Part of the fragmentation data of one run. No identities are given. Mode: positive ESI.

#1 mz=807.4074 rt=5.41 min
124.072; 8%
164.066; 9%
180.096; 100%
181.098; 6%
271.135; 5%
272.119; 5%
285.151; 15%
303.159; 19%
305.177; 7%
343.154; 34%
344.161; 45%
345.164; 5%
413.959; 5%
470.249; 6%
593.315; 27%
595.325; 8%
701.376; 10%
807.406; 7%

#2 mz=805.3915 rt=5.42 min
124.072; 11%
136.072; 9%
138.087; 4%
164.065; 20%
180.096; 72%
211.117; 4%
225.131; 6%
272.119; 9%
284.120; 5%
285.150; 5%
303.160; 27%
343.154; 100%
344.161; 18%
409.202; 7%
468.233; 8%
591.298; 28%
593.315; 8%
805.383; 7%

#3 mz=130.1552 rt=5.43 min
57.068; 8%
74.021; 8%
74.094; 12%
77.996; 5%
84.078; 4%
86.093; 2%
87.001; 22%
88.109; 44%
113.960; 4%
130.155; 100%

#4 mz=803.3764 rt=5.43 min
136.071; 10%
138.087; 4%
164.065; 15%
166.081; 4%
180.096; 51%
211.115; 5%
225.131; 4%
245.790; 4%
283.133; 4%
284.119; 6%
285.152; 6%
301.145; 11%
303.161; 13%
343.154; 100%
344.162; 8%
589.281; 29%
591.296; 5%
803.374; 5%

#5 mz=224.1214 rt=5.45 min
56.941; 2%
58.064; 16%
60.079; 10%
79.052; 25%
91.051; 19%
93.067; 70%
95.046; 4%
103.051; 4%
113.960; 8%
119.045; 7%
121.061; 24%
141.954; 7%
155.970; 2%
159.964; 7%
165.049; 38%
177.951; 4%
200.965; 3%
224.121; 100%

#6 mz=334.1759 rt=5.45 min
55.053; 14%
57.032; 23%
59.048; 16%
69.068; 25%
71.047; 12%
79.052; 23%
81.067; 16%
95.083; 28%
97.062; 100%
99.041; 15%
101.057; 32%
109.061; 23%
113.056; 28%
115.072; 17%
123.077; 15%
131.066; 14%
149.055; 13%
169.081; 16%

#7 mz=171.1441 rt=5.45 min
51.897; 2%
55.053; 20%
57.032; 5%
72.042; 91%
83.083; 29%
85.062; 3%
85.892; 3%
89.068; 95%
89.895; 3%
89.937; 5%
93.067; 3%
95.083; 3%
111.077; 6%
113.056; 5%
130.962; 5%
135.075; 5%
148.972; 9%
171.144; 100%

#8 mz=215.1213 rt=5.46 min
57.032; 11%
74.094; 11%
79.052; 7%
81.068; 7%
95.082; 8%
97.062; 28%
99.041; 10%
121.097; 10%
123.077; 100%
144.902; 6%
181.117; 8%
191.974; 6%
193.010; 7%

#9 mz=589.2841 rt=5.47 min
50.050; 4%
185.101; 6%
211.117; 10%
299.129; 14%
318.151; 6%
333.172; 27%
346.181; 75%
348.195; 16%
392.183; 11%
406.199; 20%
464.204; 62%
465.208; 41%
589.284; 100%

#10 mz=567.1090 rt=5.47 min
55.053; 5%
92.988; 5%
105.030; 10%
124.987; 5%
137.129; 6%
139.006; 5%
194.998; 15%
214.842; 6%
255.717; 6%
567.107; 100%

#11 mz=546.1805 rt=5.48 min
69.031; 8%
95.046; 2%
105.030; 100%
107.046; 34%
127.035; 7%
231.058; 3%
249.068; 3%
267.078; 29%

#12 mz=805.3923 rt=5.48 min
124.072; 7%
136.072; 9%
164.065; 17%
180.096; 85%
211.117; 6%
272.119; 8%
284.120; 8%
303.161; 27%
343.112; 6%
343.154; 100%
344.161; 14%
409.200; 6%
468.234; 10%
591.299; 37%
593.313; 9%
668.309; 8%
699.356; 6%
805.389; 7%

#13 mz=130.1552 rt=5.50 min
57.068; 8%
74.021; 10%
74.094; 14%
77.996; 5%
84.078; 5%
85.062; 2%
87.001; 19%
88.109; 54%
88.896; 2%
113.960; 3%
116.000; 2%
130.155; 100%

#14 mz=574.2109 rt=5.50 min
66.978; 3%
69.031; 12%
75.953; 3%
105.030; 100%
107.046; 30%
114.932; 4%
127.035; 7%
175.139; 4%
184.162; 4%
267.078; 41%
281.036; 6%
310.994; 4%
564.625; 4%
574.213; 11%

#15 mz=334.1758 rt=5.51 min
55.053; 19%
57.032; 20%
59.048; 21%
67.052; 13%
69.068; 33%
79.052; 18%
81.067; 18%
95.083; 38%
97.062; 100%
99.041; 17%
101.057; 49%
109.061; 21%
111.077; 15%
113.056; 45%
115.072; 18%
123.077; 19%
131.066; 37%
149.055; 14%

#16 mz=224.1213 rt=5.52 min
58.064; 13%
60.079; 7%
79.052; 27%
91.051; 19%
93.067; 68%
95.046; 3%
97.966; 2%
103.051; 2%
105.041; 3%
113.960; 8%
119.045; 8%
121.061; 25%
141.954; 4%
155.970; 4%
159.964; 6%
165.050; 41%
200.966; 4%
224.121; 100%

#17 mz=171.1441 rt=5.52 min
55.053; 26%
72.042; 100%
83.083; 30%
89.068; 96%
89.937; 7%
97.062; 3%
107.947; 4%
111.077; 8%
113.056; 4%
114.938; 3%
125.092; 10%
148.972; 7%
171.144; 96%

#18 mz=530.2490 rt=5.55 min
79.052; 6%
86.094; 42%
107.046; 60%
107.082; 7%
130.061; 88%
146.055; 9%
170.055; 6%
188.065; 35%
200.064; 8%
205.091; 9%
222.084; 11%
234.083; 17%
236.100; 55%
248.098; 7%
294.103; 55%
311.128; 39%
318.171; 29%
424.210; 100%

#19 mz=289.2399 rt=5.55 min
55.053; 4%
69.068; 4%
81.067; 4%
83.083; 6%
101.080; 3%
111.077; 3%
113.056; 4%
163.143; 7%
180.169; 12%
181.154; 6%
226.173; 100%
243.085; 4%
244.183; 15%
249.858; 4%

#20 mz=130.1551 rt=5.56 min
57.068; 9%
70.063; 2%
72.935; 2%
74.021; 7%
74.094; 10%
77.932; 2%
77.996; 5%
84.042; 1%
84.078; 3%
87.001; 17%
88.109; 48%
102.977; 2%
113.960; 6%
130.155; 100%

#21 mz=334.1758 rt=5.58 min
55.053; 15%
57.032; 21%
59.047; 16%
69.068; 33%
79.052; 21%
81.067; 13%
95.083; 21%
97.062; 100%
99.041; 17%
101.057; 51%
109.061; 24%
111.040; 14%
111.077; 16%
113.056; 58%
115.072; 20%
123.077; 15%
149.055; 24%
334.175; 15%

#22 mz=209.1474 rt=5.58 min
55.053; 1%
57.068; 20%
68.995; 2%
69.068; 2%
83.046; 1%
83.083; 2%
93.067; 2%
97.025; 2%
107.082; 2%
109.061; 1%
111.077; 2%
121.098; 2%
125.056; 2%
125.093; 5%
135.077; 1%
153.086; 12%
167.101; 1%
209.147; 100%

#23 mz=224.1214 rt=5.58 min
53.037; 3%
56.941; 3%
58.064; 13%
60.079; 7%
79.052; 21%
91.051; 19%
93.067; 65%
95.046; 3%
105.041; 3%
113.960; 7%
119.045; 10%
121.061; 26%
141.954; 7%
155.970; 4%
159.964; 8%
165.050; 35%
200.966; 4%
224.121; 100%

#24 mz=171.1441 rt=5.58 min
55.053; 22%
69.067; 3%
72.042; 100%
83.083; 30%
89.068; 90%
89.937; 4%
111.077; 7%
113.056; 6%
130.962; 6%
137.071; 3%
142.960; 3%
148.972; 11%
153.086; 6%
171.144; 93%

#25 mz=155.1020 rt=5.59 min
57.032; 18%
67.052; 46%
69.068; 8%
72.935; 17%
81.067; 22%
85.026; 61%
85.062; 9%
95.046; 11%
95.083; 48%
97.062; 23%
99.077; 12%
109.098; 94%
113.056; 10%
113.960; 19%
127.119; 11%
131.970; 8%
137.092; 34%
155.102; 100%

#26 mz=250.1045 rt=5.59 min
55.989; 3%
69.068; 23%
98.043; 3%
134.042; 21%
152.052; 3%
165.018; 7%
182.044; 100%
194.044; 12%
196.799; 4%
245.089; 4%
250.104; 58%

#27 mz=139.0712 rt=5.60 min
57.933; 5%
69.929; 2%
79.868; 2%
93.067; 4%
97.062; 14%
116.968; 13%
121.097; 4%
139.071; 100%

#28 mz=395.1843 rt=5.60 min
79.052; 5%
81.067; 3%
96.078; 7%
120.077; 22%
124.072; 24%
194.090; 3%
197.077; 6%
198.085; 13%
211.093; 5%
212.100; 42%
226.115; 46%
236.099; 4%
254.110; 9%
255.080; 5%
270.104; 6%
271.111; 100%
272.119; 73%
395.184; 93%

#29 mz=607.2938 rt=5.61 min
106.062; 8%
148.071; 37%
166.081; 100%
273.151; 5%
291.161; 34%

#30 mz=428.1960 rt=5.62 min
67.052; 4%
81.067; 6%
93.067; 2%
95.082; 3%
107.082; 2%
109.098; 5%
119.082; 3%
123.113; 4%
126.018; 3%
137.092; 14%
165.086; 100%
276.118; 12%
428.194; 3%

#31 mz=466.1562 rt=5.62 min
69.031; 8%
95.046; 2%
97.025; 2%
105.030; 100%
107.046; 36%
127.035; 7%
231.059; 3%
249.068; 3%
267.078; 23%

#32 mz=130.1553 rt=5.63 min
57.068; 7%
65.043; 1%
74.021; 8%
74.094; 10%
77.996; 3%
84.078; 3%
86.094; 2%
87.001; 17%
88.109; 51%
96.873; 1%
110.071; 2%
111.127; 2%
113.960; 4%
130.155; 100%

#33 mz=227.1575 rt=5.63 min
57.068; 19%
68.995; 2%
107.082; 2%
109.061; 2%
111.077; 2%
123.077; 5%
125.092; 5%
153.086; 10%
169.080; 2%
209.147; 100%
227.157; 6%

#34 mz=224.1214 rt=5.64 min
58.064; 14%
60.079; 8%
79.052; 24%
91.051; 19%
93.067; 72%
95.046; 4%
103.051; 3%
105.041; 3%
113.960; 9%
119.045; 7%
121.061; 23%
141.954; 3%
155.970; 3%
159.965; 6%
165.049; 38%
177.950; 2%
200.966; 3%
224.121; 100%

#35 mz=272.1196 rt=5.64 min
107.046; 2%
111.040; 3%
120.077; 9%
134.092; 6%
179.088; 3%
194.092; 2%
195.074; 2%
196.106; 6%
197.077; 2%
198.085; 4%
199.094; 3%
200.099; 2%
212.100; 10%
213.107; 2%
226.116; 2%
254.109; 12%
257.097; 7%
272.119; 100%

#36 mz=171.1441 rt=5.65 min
50.911; 3%
55.053; 27%
72.042; 98%
83.083; 28%
84.042; 3%
89.068; 100%
89.937; 6%
100.109; 4%
107.947; 3%
111.077; 9%
125.092; 4%
130.963; 6%
143.114; 3%
148.973; 5%
171.144; 97%

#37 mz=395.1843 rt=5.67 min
81.067; 6%
96.078; 6%
107.046; 13%
120.077; 14%
124.072; 26%
165.013; 7%
197.077; 5%
198.085; 13%
212.100; 33%
226.115; 35%
254.109; 11%
255.081; 7%
270.104; 6%
271.112; 100%
272.119; 99%
289.144; 7%
301.062; 5%
395.183; 94%

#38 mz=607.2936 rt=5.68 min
106.062; 11%
148.071; 43%
164.066; 3%
166.081; 100%
167.084; 3%
273.150; 6%
291.161; 41%
291.190; 3%
460.274; 3%
471.790; 2%
485.538; 3%
607.294; 3%

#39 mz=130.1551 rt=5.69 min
57.068; 7%
57.071; 1%
67.901; 1%
74.021; 8%
74.094; 10%
79.908; 1%
84.078; 4%
85.062; 2%
86.004; 1%
87.001; 8%
88.109; 49%
103.051; 2%
113.960; 2%
122.150; 1%
130.155; 100%

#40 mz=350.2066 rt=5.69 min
55.053; 9%
57.032; 8%
67.052; 9%
79.052; 7%
81.067; 8%
95.082; 7%
97.062; 5%
99.041; 8%
107.046; 100%
109.098; 6%
110.101; 5%
111.077; 5%
120.041; 5%
150.050; 5%
173.112; 6%
174.115; 5%
244.089; 27%
350.206; 16%

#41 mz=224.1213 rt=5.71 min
58.064; 12%
60.079; 7%
77.036; 3%
79.052; 25%
91.051; 18%
93.067; 70%
95.046; 5%
103.051; 3%
105.042; 4%
113.960; 9%
119.045; 9%
121.061; 21%
141.954; 4%
159.964; 6%
165.050; 38%
177.951; 3%
200.966; 4%
224.121; 100%

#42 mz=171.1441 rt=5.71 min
55.053; 27%
63.096; 3%
69.068; 3%
72.042; 97%
80.075; 3%
83.083; 33%
89.068; 92%
93.067; 5%
111.076; 7%
113.056; 5%
117.076; 3%
125.092; 6%
130.962; 5%
148.973; 8%
155.099; 4%
171.144; 100%

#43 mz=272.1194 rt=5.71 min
82.987; 3%
94.911; 3%
95.082; 3%
111.041; 9%
120.077; 12%
134.092; 7%
179.090; 3%
194.093; 4%
195.074; 3%
196.106; 6%
198.084; 5%
212.100; 13%
254.110; 9%
255.114; 6%
257.094; 5%
272.120; 100%

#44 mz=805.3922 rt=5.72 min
124.072; 12%
136.072; 11%
138.087; 6%
164.066; 17%
180.096; 100%
225.131; 5%
272.120; 19%
284.119; 5%
285.150; 11%
303.161; 39%
343.154; 76%
344.161; 23%
468.235; 14%
591.299; 18%
593.315; 10%
668.310; 8%
699.352; 6%
805.388; 5%

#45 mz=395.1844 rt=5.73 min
120.077; 14%
121.085; 5%
124.072; 26%
150.086; 3%
164.066; 3%
196.106; 2%
197.077; 3%
198.085; 17%
211.093; 4%
212.101; 30%
226.115; 39%
236.100; 3%
254.110; 7%
255.080; 3%
270.103; 5%
271.112; 100%
272.119; 59%
395.184; 85%

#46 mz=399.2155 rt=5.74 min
55.053; 10%
79.052; 5%
83.083; 13%
107.046; 58%
108.077; 73%
126.087; 8%
150.087; 25%
166.081; 6%
167.089; 4%
168.097; 100%
180.096; 6%
214.116; 22%
256.124; 6%
274.135; 53%
275.167; 18%
293.177; 40%
339.197; 4%
399.215; 36%

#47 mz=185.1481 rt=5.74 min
58.941; 17%
61.027; 9%
69.068; 27%
81.068; 13%
83.083; 10%
85.062; 19%
107.082; 10%
109.098; 17%
114.953; 43%
115.960; 28%
116.968; 98%
117.976; 100%
123.113; 48%
127.108; 10%
132.963; 18%
139.983; 10%
161.965; 19%
167.138; 12%

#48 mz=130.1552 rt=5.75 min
57.068; 6%
62.924; 1%
74.021; 6%
74.094; 10%
77.996; 6%
84.042; 2%
84.078; 3%
85.062; 2%
87.001; 22%
88.109; 49%
99.018; 2%
113.960; 4%
130.155; 100%

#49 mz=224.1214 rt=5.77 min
58.064; 14%
60.079; 8%
72.935; 4%
77.036; 4%
79.052; 22%
91.051; 21%
93.067; 79%
95.046; 4%
103.051; 4%
105.041; 4%
113.960; 10%
119.046; 10%
121.061; 26%
141.954; 6%
159.964; 5%
165.049; 42%
200.966; 3%
224.121; 100%

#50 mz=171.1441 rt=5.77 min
55.053; 21%
69.068; 3%
72.042; 97%
83.083; 29%
85.014; 3%
87.923; 3%
89.068; 97%
89.937; 4%
90.882; 3%
111.077; 6%
117.887; 3%
130.962; 4%
148.972; 8%
171.144; 100%

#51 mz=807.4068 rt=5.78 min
124.072; 7%
138.087; 5%
164.066; 4%
166.081; 4%
180.096; 100%
271.135; 3%
272.119; 5%
285.151; 12%
303.161; 16%
305.176; 6%
343.154; 16%
344.162; 29%
345.170; 6%
470.248; 5%
593.314; 14%
595.331; 7%
701.367; 6%
807.411; 6%

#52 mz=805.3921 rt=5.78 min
120.077; 7%
124.072; 15%
136.072; 9%
138.087; 6%
164.065; 19%
180.096; 100%
211.115; 5%
272.119; 16%
283.135; 5%
285.150; 8%
303.161; 42%
343.154; 76%
344.161; 26%
468.235; 11%
591.301; 19%
593.315; 9%
699.346; 7%
805.385; 6%

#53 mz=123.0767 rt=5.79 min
55.053; 1%
57.068; 2%
67.052; 6%
73.086; 1%
79.052; 2%
81.067; 19%
84.865; 1%
95.082; 5%
123.077; 100%

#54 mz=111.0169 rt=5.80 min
55.053; 5%
70.063; 7%
78.996; 9%
83.057; 3%
88.001; 100%
88.999; 4%
93.042; 6%
97.006; 41%

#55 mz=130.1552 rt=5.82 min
57.068; 8%
74.021; 6%
74.094; 10%
77.996; 3%
84.078; 4%
87.001; 15%
88.109; 43%
113.960; 4%
130.155; 100%

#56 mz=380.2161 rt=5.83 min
55.053; 15%
57.032; 18%
59.047; 16%
79.052; 13%
95.083; 14%
97.062; 56%
99.041; 34%
101.057; 33%
107.046; 22%
111.077; 15%
113.056; 20%
115.072; 14%
123.077; 18%
165.013; 100%
166.016; 52%
183.023; 23%
274.071; 24%
286.070; 40%

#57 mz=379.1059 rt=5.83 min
55.016; 2%
107.046; 18%
121.061; 3%
123.004; 2%
141.014; 3%
147.040; 6%
153.014; 14%
165.013; 100%
183.023; 25%
191.028; 3%
259.052; 2%
273.067; 20%
285.067; 38%
379.105; 32%

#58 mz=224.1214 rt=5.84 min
58.064; 14%
60.079; 7%
79.052; 21%
91.051; 18%
93.067; 64%
95.046; 4%
97.966; 3%
103.051; 3%
105.041; 3%
113.960; 9%
119.046; 8%
121.061; 23%
141.955; 6%
155.970; 4%
159.964; 6%
165.049; 32%
200.966; 4%
224.121; 100%

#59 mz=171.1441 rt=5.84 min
52.081; 3%
55.053; 21%
72.042; 100%
83.083; 33%
89.068; 87%
89.937; 7%
93.067; 3%
111.077; 5%
125.093; 5%
130.963; 4%
149.002; 3%
171.144; 98%

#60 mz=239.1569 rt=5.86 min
59.048; 10%
59.913; 3%
81.067; 4%
95.083; 4%
101.057; 12%
105.030; 10%
107.082; 5%
121.097; 31%
123.077; 100%
133.097; 4%
134.023; 4%
139.108; 6%
163.070; 10%
163.106; 9%
181.116; 6%
203.137; 8%
221.146; 6%
239.158; 4%

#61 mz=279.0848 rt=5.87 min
59.034; 1%
67.052; 9%
79.052; 2%
81.067; 8%
93.067; 2%
95.083; 6%
121.097; 2%
123.077; 2%
124.083; 2%
149.019; 45%
156.007; 3%
171.030; 2%
173.046; 8%
201.040; 30%
204.037; 4%
219.050; 33%
279.084; 100%

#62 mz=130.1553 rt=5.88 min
57.068; 6%
58.086; 1%
59.957; 2%
60.085; 1%
66.079; 1%
70.063; 2%
74.021; 8%
74.094; 13%
77.996; 6%
84.042; 2%
84.078; 5%
86.093; 3%
87.001; 24%
88.109; 45%
113.960; 5%
130.155; 100%

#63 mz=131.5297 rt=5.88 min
69.068; 4%
78.996; 10%
86.094; 97%
87.001; 2%
88.001; 100%
97.007; 44%
115.960; 18%
116.969; 5%

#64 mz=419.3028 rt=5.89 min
57.068; 56%
68.022; 6%
71.083; 100%
73.958; 6%
85.098; 49%
103.109; 7%
119.046; 18%
127.144; 7%
149.019; 76%
167.029; 7%
221.897; 6%
363.802; 7%

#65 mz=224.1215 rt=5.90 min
56.941; 3%
58.064; 12%
60.079; 8%
79.052; 18%
91.051; 16%
93.067; 67%
95.046; 5%
97.966; 3%
103.051; 3%
113.960; 12%
119.046; 7%
121.061; 22%
141.954; 7%
155.970; 5%
159.964; 7%
165.050; 37%
200.966; 5%
224.121; 100%

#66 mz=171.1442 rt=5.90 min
55.051; 3%
55.053; 23%
72.042; 97%
83.083; 30%
89.068; 90%
107.082; 3%
111.077; 6%
125.093; 4%
130.963; 3%
171.144; 100%

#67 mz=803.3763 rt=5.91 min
124.072; 8%
136.072; 14%
164.066; 25%
180.096; 100%
225.132; 9%
271.135; 9%
272.119; 30%
285.151; 22%
301.146; 36%
303.161; 20%
343.154; 92%
344.163; 51%
466.219; 13%
468.234; 20%
591.297; 13%
697.333; 13%
749.954; 7%
803.374; 11%

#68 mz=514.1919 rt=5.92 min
79.052; 3%
95.046; 4%
100.091; 2%
105.030; 31%
105.066; 3%
107.046; 100%
119.045; 4%
127.035; 2%
213.084; 13%
267.078; 10%
354.976; 2%
433.464; 3%
447.771; 2%

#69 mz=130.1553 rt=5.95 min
57.066; 2%
57.068; 10%
60.072; 1%
64.975; 1%
74.021; 8%
74.094; 12%
77.996; 4%
84.042; 2%
84.078; 3%
86.094; 2%
87.001; 23%
88.109; 54%
92.093; 2%
96.006; 3%
113.960; 5%
130.155; 100%

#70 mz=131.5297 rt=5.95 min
69.068; 3%
78.997; 6%
86.094; 98%
87.001; 3%
88.002; 100%
89.112; 2%
97.007; 39%
115.960; 16%
116.968; 5%

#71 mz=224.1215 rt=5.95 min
56.941; 3%
58.064; 13%
60.079; 8%
79.052; 20%
91.051; 16%
93.067; 62%
95.046; 3%
97.966; 3%
103.051; 3%
113.960; 12%
119.045; 9%
121.061; 23%
141.954; 6%
155.970; 5%
159.964; 7%
165.050; 35%
200.966; 5%
224.121; 100%

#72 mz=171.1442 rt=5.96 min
55.053; 27%
69.956; 3%
72.042; 98%
83.083; 27%
89.068; 93%
89.937; 4%
100.109; 3%
111.077; 5%
112.999; 3%
136.838; 3%
171.144; 100%

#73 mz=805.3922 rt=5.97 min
124.072; 13%
136.072; 7%
138.087; 8%
164.066; 13%
180.096; 100%
225.131; 6%
272.119; 19%
285.151; 15%
303.161; 38%
343.154; 53%
344.162; 37%
468.234; 19%
574.272; 5%
591.299; 7%
593.316; 7%
668.315; 6%
699.356; 12%
805.389; 7%

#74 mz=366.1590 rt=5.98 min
79.052; 9%
94.062; 13%
107.046; 100%
136.071; 5%
151.071; 5%
154.082; 18%
200.100; 6%
260.121; 24%
366.158; 42%

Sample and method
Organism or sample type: Mus musculus
Acquired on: Q Exactive
Dataset: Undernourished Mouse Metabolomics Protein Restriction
